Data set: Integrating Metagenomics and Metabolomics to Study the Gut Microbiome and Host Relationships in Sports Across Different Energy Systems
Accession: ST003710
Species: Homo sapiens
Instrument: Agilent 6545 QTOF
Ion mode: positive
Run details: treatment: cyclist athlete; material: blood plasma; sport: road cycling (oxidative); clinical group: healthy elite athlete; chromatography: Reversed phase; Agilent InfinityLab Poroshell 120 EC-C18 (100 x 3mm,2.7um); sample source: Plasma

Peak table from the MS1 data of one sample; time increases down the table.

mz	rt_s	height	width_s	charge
121.064	1225	1.8e3	26	-
96.961	1227	1.2e3	12	-
107.951	1234	2.5e3	6	-
118.097	1234	1.2e3	30	-
222.113	1239	1.2e3	21	-
154.919	1240	1.2e3	10	-
165.054	1241	1.6e3	8	-
84.938	1247	1.4e3	11	-
121.064	1249	1.9e3	35	-
107.049	1256	2.1e3	15	-
112.100	1257	1.2e3	10	-
90.903	1258	1.2e3	10	-
156.975	1259	1.7e3	7	-
100.948	1268	1.3e3	11	-
85.945	1270	3.3e3	17	-
79.006	1271	1.3e3	50	-
118.097	1276	1.3e3	33	-
100.932	1277	1.4e3	6	-
138.964	1277	1.2e3	11	-
195.120	1281	1.2e3	5	-
102.947	1289	1.4e3	5	-
100.948	1294	1.2e3	17	-
100.944	1297	1.2e3	20	-
91.955	1300	2.0e3	6	-
73.938	1301	2.4e3	5	-
165.055	1303	1.2e3	4	-
96.937	1312	1.3e3	6	-
